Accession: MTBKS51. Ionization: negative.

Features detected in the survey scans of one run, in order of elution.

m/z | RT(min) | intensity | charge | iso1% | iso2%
170.832 | 13.50 | 2.7e1 | - | - | -
160.842 | 13.50 | 1.2e1 | - | - | -
145.923 | 13.50 | 9.0e0 | - | - | -
308.746 | 13.50 | 4.1e0 | - | - | -
781.457 | 13.50 | 4.1e0 | - | - | -
172.831 | 13.50 | 2.1e1 | - | - | -
128.930 | 13.50 | 1.0e1 | - | - | -
197.857 | 13.50 | 9.8e0 | - | - | -
109.939 | 13.51 | 4.1e0 | - | - | -
134.988 | 13.52 | 5.1e0 | - | - | -
270.863 | 13.53 | 1.0e1 | - | - | -
927.450 | 13.54 | 8.1e0 | - | - | -
339.201 | 13.55 | 8.1e0 | - | - | -
300.874 | 13.55 | 5.1e0 | - | - | -
134.893 | 13.56 | 4.1e1 | - | - | -
202.926 | 13.56 | 6.1e0 | - | - | -
838.463 | 13.56 | 5.1e0 | - | - | -
209.834 | 13.57 | 5.1e0 | - | - | -
137.005 | 13.58 | 2.2e1 | - | - | -
983.376 | 13.58 | 3.0e0 | - | - | -
325.186 | 13.59 | 2.1e1 | - | - | -
114.934 | 13.59 | 1.7e1 | - | - | -
127.870 | 13.61 | 8.1e0 | - | - | -
184.860 | 13.61 | 8.1e0 | - | - | -
183.856 | 13.61 | 6.8e0 | - | - | -
309.181 | 13.61 | 4.1e0 | - | - | -
164.832 | 13.61 | 3.0e0 | - | - | -
713.167 | 13.62 | 1.4e1 | - | - | -
117.929 | 13.63 | 4.1e1 | - | - | -
927.479 | 13.63 | 1.4e1 | - | - | -
113.927 | 13.63 | 1.1e1 | - | - | -
270.870 | 13.63 | 9.1e0 | - | - | -
163.860 | 13.64 | 1.0e1 | - | - | -
178.863 | 13.64 | 8.8e0 | - | - | -
496.716 | 13.64 | 6.1e0 | - | - | -
119.910 | 13.64 | 4.1e0 | - | - | -
195.806 | 13.65 | 1.1e1 | - | - | -
142.942 | 13.65 | 9.1e0 | - | - | -
162.841 | 13.66 | 1.0e1 | - | - | -
339.186 | 13.66 | 8.1e0 | - | - | -
737.412 | 13.67 | 2.6e1 | - | - | -
146.943 | 13.67 | 5.8e0 | - | - | -
202.927 | 13.67 | 7.1e0 | - | - | -
199.853 | 13.68 | 2.4e1 | - | - | -
174.830 | 13.68 | 1.5e1 | - | - | -
128.932 | 13.68 | 9.1e0 | - | - | -
197.806 | 13.68 | 7.3e0 | - | - | -
160.842 | 13.69 | 9.1e0 | - | - | -
168.836 | 13.70 | 2.3e1 | - | - | -
136.889 | 13.70 | 1.9e1 | - | - | -
104.929 | 13.70 | 5.7e0 | - | - | -
200.863 | 13.71 | 1.1e1 | - | - | -
123.898 | 13.71 | 6.4e0 | - | - | -
144.925 | 13.72 | 1.6e1 | - | - | -
102.945 | 13.72 | 1.5e1 | - | - | -
713.173 | 13.72 | 9.1e0 | - | - | -
118.990 | 13.72 | 4.1e0 | - | - | -
114.942 | 13.72 | 1.3e1 | - | - | -
925.218 | 13.72 | 9.1e0 | - | - | -
120.901 | 13.72 | 5.2e0 | - | - | -
191.853 | 13.72 | 5.1e0 | - | - | -
172.831 | 13.73 | 2.3e1 | - | - | -
274.789 | 13.73 | 6.1e0 | - | - | -
137.010 | 13.75 | 2.5e1 | - | - | -
325.184 | 13.75 | 1.8e1 | - | - | -
344.864 | 13.75 | 1.0e1 | - | - | -
737.406 | 13.76 | 3.2e1 | - | - | -
714.217 | 13.76 | 6.1e0 | - | - | -
117.928 | 13.78 | 4.0e1 | - | - | -
125.929 | 13.78 | 2.2e1 | - | - | -
183.018 | 13.78 | 7.7e0 | - | - | -
270.861 | 13.78 | 7.3e0 | - | - | -
199.852 | 13.79 | 3.1e1 | - | - | -
200.852 | 13.79 | 2.0e1 | - | - | -
475.807 | 13.79 | 4.5e0 | - | - | -
170.835 | 13.80 | 2.4e1 | - | - | -
405.269 | 13.80 | 2.2e1 | - | - | -
114.934 | 13.80 | 1.9e1 | - | - | -
161.865 | 13.80 | 1.3e1 | - | - | -
102.936 | 13.80 | 1.1e1 | - | - | -
112.983 | 13.81 | 1.4e1 | - | - | -
137.006 | 13.82 | 1.9e1 | - | - | -
781.473 | 13.82 | 7.1e0 | - | - | -
159.874 | 13.82 | 6.1e0 | - | - | -
840.484 | 13.82 | 4.1e0 | - | - | -
486.279 | 13.83 | 1.2e1 | - | - | -
127.873 | 13.83 | 7.4e0 | - | - | -
287.778 | 13.83 | 4.1e0 | - | - | -
137.010 | 13.84 | 2.3e1 | - | - | -
341.714 | 13.85 | 5.1e0 | - | - | -
191.846 | 13.85 | 3.0e0 | - | - | -
483.282 | 13.86 | 8.1e0 | - | - | -
197.857 | 13.87 | 1.0e1 | - | - | -
477.185 | 13.87 | 5.1e0 | - | - | -
299.258 | 13.87 | 4.1e0 | - | - | -
405.270 | 13.88 | 2.4e1 | - | - | -
174.829 | 13.88 | 1.2e1 | - | - | -
135.897 | 13.88 | 7.2e0 | - | - | -
321.207 | 13.88 | 6.1e0 | - | - | -
699.428 | 13.88 | 4.1e0 | - | - | -
